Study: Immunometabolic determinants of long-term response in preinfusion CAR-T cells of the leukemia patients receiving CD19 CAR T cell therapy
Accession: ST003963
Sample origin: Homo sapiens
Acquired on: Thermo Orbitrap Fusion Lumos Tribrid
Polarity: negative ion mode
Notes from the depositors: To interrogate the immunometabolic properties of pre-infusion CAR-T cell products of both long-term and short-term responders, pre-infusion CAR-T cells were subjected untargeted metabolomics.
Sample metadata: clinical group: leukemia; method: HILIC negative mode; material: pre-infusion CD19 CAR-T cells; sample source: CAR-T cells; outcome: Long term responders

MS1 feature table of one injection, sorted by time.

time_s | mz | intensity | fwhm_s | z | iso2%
108 | 241.072 | 2.6e4 | 8 | - | -
109 | 116.934 | 2.9e5 | 9 | - | -
109 | 214.145 | 5.6e4 | 11 | - | -
109 | 80.965 | 4.3e4 | 19 | - | -
109 | 136.040 | 4.0e4 | 13 | - | -
109 | 171.958 | 2.9e4 | 21 | - | -
109 | 213.113 | 2.8e4 | 21 | - | -
110 | 114.949 | 1.1e5 | 120 | - | -
110 | 149.945 | 4.9e4 | 115 | - | -
110 | 129.031 | 1.1e5 | 203 | - | -
111 | 112.990 | 1.7e5 | 6 | - | -
111 | 158.946 | 6.5e4 | 24 | - | -
111 | 133.992 | 2.8e5 | 4 | - | -
112 | 202.472 | 5.6e4 | 8 | - | -
112 | 183.005 | 4.5e4 | 187 | - | -
113 | 113.994 | 9.0e4 | 6 | - | -
113 | 202.102 | 8.7e4 | 5 | - | -
113 | 118.005 | 7.1e4 | 126 | - | -
113 | 131.035 | 6.6e4 | 17 | - | -
113 | 232.979 | 3.9e4 | 48 | - | -
113 | 123.902 | 2.6e5 | 22 | - | -
113 | 158.947 | 6.1e4 | 7 | - | -
115 | 84.028 | 4.1e4 | 28 | - | -
115 | 109.942 | 3.1e5 | 24 | - | -
115 | 138.941 | 1.0e5 | 66 | - | -
115 | 130.957 | 3.7e4 | 57 | - | -
116 | 138.938 | 2.7e4 | 59 | - | -
116 | 265.947 | 6.4e4 | 68 | - | -
117 | 162.956 | 1.0e5 | 53 | - | -
117 | 136.942 | 6.5e4 | 55 | - | -
117 | 202.106 | 6.3e4 | 16 | - | -
117 | 288.018 | 5.5e4 | 171 | - | -
117 | 164.951 | 3.9e4 | 52 | - | -
117 | 80.974 | 3.8e4 | 36 | - | -
117 | 129.989 | 3.2e4 | 125 | - | -
117 | 202.061 | 2.1e5 | 22 | - | -
117 | 88.015 | 5.2e4 | 6 | - | -
117 | 202.045 | 4.9e4 | 8 | - | -
117 | 202.120 | 3.0e4 | 11 | - | -
118 | 132.076 | 2.1e5 | 6 | - | -
118 | 136.948 | 1.9e5 | 79 | - | -
118 | 184.938 | 1.9e5 | 53 | - | -
118 | 111.938 | 1.1e5 | 74 | - | -
118 | 116.926 | 3.1e4 | 12 | - | -
118 | 135.941 | 3.4e4 | 5 | - | -
118 | 147.012 | 2.7e4 | 9 | - | -
119 | 121.029 | 2.9e5 | 5 | - | -
119 | 288.013 | 1.1e5 | 204 | - | -
119 | 186.933 | 8.0e4 | 56 | - | -
119 | 123.902 | 2.6e5 | 7 | - | -
119 | 201.686 | 8.1e4 | 11 | - | -
119 | 195.050 | 7.2e4 | 31 | - | -
119 | 238.913 | 6.5e4 | 59 | - | -
119 | 158.946 | 5.4e4 | 10 | - | -
119 | 193.880 | 3.7e4 | 19 | - | -
119 | 195.876 | 2.7e4 | 21 | - | -
120 | 202.475 | 9.4e4 | 6 | - | -
120 | 164.021 | 8.2e4 | 41 | - | -
120 | 178.292 | 5.0e4 | 4 | - | -
121 | 116.934 | 2.6e5 | 3 | - | -
121 | 202.109 | 5.8e4 | 5 | - | -
121 | 173.004 | 4.3e4 | 87 | - | -
121 | 137.945 | 3.7e4 | 12 | - | -
121 | 160.868 | 3.0e4 | 57 | - | -
121 | 131.035 | 5.5e4 | 2 | - | -
121 | 86.008 | 4.1e4 | 235 | - | -
122 | 141.938 | 8.9e4 | 64 | - | -
123 | 115.040 | 3.0e5 | 3 | - | -
124 | 93.009 | 3.0e5 | 15 | - | -
124 | 202.113 | 3.2e4 | 9 | - | -
124 | 125.900 | 1.1e5 | 102 | - | -
124 | 131.035 | 6.6e4 | 4 | - | -
124 | 116.972 | 3.1e4 | 67 | - | -
124 | 130.059 | 3.0e4 | 44 | - | -
125 | 109.942 | 2.8e5 | 21 | - | -
125 | 254.961 | 3.2e4 | 50 | - | -
126 | 113.994 | 9.0e4 | 9 | - | -
126 | 89.024 | 2.9e5 | 21 | - | -
126 | 146.908 | 4.2e4 | 75 | - | -
127 | 123.902 | 2.6e5 | 17 | - | -
127 | 202.051 | 5.3e4 | 6 | - | -
127 | 217.108 | 3.3e4 | 58 | - | -
128 | 116.934 | 3.0e5 | 2 | - | -
128 | 180.034 | 2.8e4 | 73 | - | -
129 | 112.990 | 1.6e5 | 23 | - | -
129 | 135.951 | 7.3e4 | 30 | - | -
129 | 158.946 | 6.0e4 | 17 | - | -
129 | 85.006 | 4.0e4 | 8 | - | -
130 | 127.897 | 4.6e4 | 71 | - | -
130 | 116.025 | 1.6e5 | 35 | - | -
130 | 88.015 | 4.8e4 | 18 | - | -
130 | 89.814 | 3.3e4 | 24 | - | -
131 | 115.040 | 3.0e5 | 4 | - | -
131 | 305.987 | 4.0e4 | 50 | - | -
132 | 113.994 | 8.4e4 | 6 | - | -
132 | 202.054 | 6.7e4 | 9 | - | -
133 | 215.042 | 3.9e4 | 10 | - | -
133 | 150.056 | 2.7e4 | 56 | - | -
134 | 316.890 | 3.1e4 | 61 | - | -
134 | 272.883 | 3.0e4 | 9 | - | -
135 | 156.999 | 4.3e4 | 176 | - | -
135 | 132.868 | 4.0e4 | 52 | - | -
135 | 112.989 | 1.6e5 | 6 | - | -
136 | 115.040 | 3.0e5 | 3 | - | -
136 | 158.946 | 5.7e4 | 19 | - | -
137 | 201.683 | 9.0e4 | 17 | - | -
137 | 161.936 | 5.6e4 | 55 | - | -
138 | 115.040 | 3.0e5 | 6 | - | -
138 | 112.999 | 2.7e5 | 6 | - | -
140 | 112.981 | 5.2e4 | 4 | - | -
140 | 121.029 | 3.1e5 | 3 | - | -
140 | 103.957 | 4.6e4 | 109 | - | -
141 | 290.997 | 5.1e4 | 169 | - | -
141 | 88.015 | 3.5e4 | 10 | - | -
141 | 123.902 | 2.4e5 | 45 | - | -
141 | 113.994 | 8.7e4 | 17 | - | -
141 | 135.951 | 5.7e4 | 21 | - | -
141 | 202.477 | 3.9e4 | 8 | - | -
141 | 253.145 | 2.6e4 | 10 | - | -
142 | 116.934 | 2.9e5 | 7 | - | -
142 | 202.473 | 8.2e4 | 4 | - | -
142 | 300.968 | 3.3e4 | 20 | - | -
142 | 111.031 | 2.6e4 | 120 | - | -
143 | 202.102 | 7.3e4 | 12 | - | -
143 | 80.974 | 3.4e4 | 17 | - | -
143 | 139.938 | 2.5e5 | 3 | - | -
144 | 115.040 | 2.9e5 | 2 | - | -
144 | 112.990 | 1.5e5 | 9 | - | -
144 | 85.007 | 3.8e4 | 7 | - | -
145 | 112.999 | 2.7e5 | 10 | - | -
146 | 115.040 | 2.8e5 | 4 | - | -
147 | 116.934 | 2.9e5 | 6 | - | -
147 | 202.039 | 5.4e4 | 4 | - | -
147 | 202.032 | 2.9e4 | 4 | - | -
148 | 168.067 | 3.6e4 | 51 | - | -
151 | 112.981 | 6.3e4 | 4 | - | -
151 | 116.924 | 2.8e4 | 10 | - | -
151 | 243.006 | 2.7e4 | 26 | - | -
151 | 139.938 | 2.3e5 | 9 | - | -
151 | 109.942 | 2.2e5 | 68 | - | -
151 | 353.049 | 3.6e4 | 26 | - | -
151 | 158.931 | 2.6e4 | 4 | - | -
152 | 202.058 | 1.2e5 | 3 | - | -
152 | 202.045 | 7.7e4 | 5 | - | -
152 | 202.109 | 5.4e4 | 7 | - | -
152 | 88.015 | 3.5e4 | 10 | - | -
152 | 147.030 | 2.8e4 | 43 | - | -
152 | 225.113 | 2.7e4 | 20 | - | -
153 | 115.040 | 3.0e5 | 5 | - | -
153 | 101.024 | 2.2e5 | 5 | - | -
153 | 158.946 | 6.1e4 | 22 | - | -
153 | 85.007 | 3.9e4 | 9 | - | -
153 | 475.966 | 3.0e4 | 42 | - | -
153 | 116.934 | 2.9e5 | 5 | - | -
154 | 80.918 | 3.0e4 | 4 | - | -
154 | 288.024 | 2.7e4 | 11 | - | -
154 | 299.259 | 2.7e4 | 45 | - | -
154 | 133.085 | 2.6e4 | 27 | - | -
155 | 201.686 | 7.4e4 | 12 | - | -
155 | 86.000 | 5.4e4 | 119 | - | -
156 | 139.938 | 2.1e5 | 67 | - | -
157 | 112.999 | 2.5e5 | 13 | - | -
158 | 202.049 | 5.4e4 | 3 | - | -
160 | 202.473 | 6.6e4 | 8 | - | -
160 | 140.986 | 2.8e4 | 56 | - | -
160 | 202.058 | 9.5e4 | 5 | - | -
160 | 158.945 | 5.0e4 | 10 | - | -
161 | 112.989 | 1.5e5 | 6 | - | -
161 | 78.921 | 3.8e4 | 5 | - | -
161 | 135.950 | 4.9e4 | 13 | - | -
163 | 178.844 | 4.6e4 | 31 | - | -
163 | 112.993 | 3.9e4 | 11 | - | -
164 | 113.994 | 8.7e4 | 7 | - | -
164 | 119.976 | 4.7e4 | 74 | - | -
164 | 201.682 | 4.5e4 | 11 | - | -
164 | 163.896 | 2.7e4 | 50 | - | -
165 | 141.914 | 3.2e4 | 46 | - | -
165 | 139.040 | 2.7e4 | 159 | - | -
165 | 112.981 | 4.6e4 | 3 | - | -
166 | 101.024 | 2.9e5 | 13 | - | -
167 | 121.030 | 3.0e5 | 9 | - | -
167 | 195.139 | 2.7e4 | 44 | - | -
167 | 112.999 | 2.7e5 | 3 | - | -
167 | 94.981 | 2.3e5 | 23 | - | -
167 | 202.058 | 1.3e5 | 5 | - | -
167 | 202.102 | 7.9e4 | 4 | - | -
167 | 202.049 | 7.0e4 | 6 | - | -
168 | 178.292 | 3.8e4 | 5 | - | -
169 | 111.020 | 2.6e5 | 6 | - | -
169 | 114.990 | 4.8e4 | 149 | - | -
169 | 85.007 | 4.1e4 | 11 | - | -
170 | 287.975 | 9.6e4 | 174 | - | -
170 | 180.842 | 5.4e4 | 31 | - | -
171 | 202.061 | 1.8e5 | 23 | - | -
171 | 202.475 | 6.6e4 | 16 | - | -
172 | 121.029 | 3.0e5 | 5 | - | -
172 | 143.036 | 5.4e4 | 10 | - | -
172 | 178.815 | 2.9e4 | 37 | - | -
172 | 137.036 | 8.2e4 | 75 | - | -
172 | 113.994 | 7.6e4 | 6 | - | -
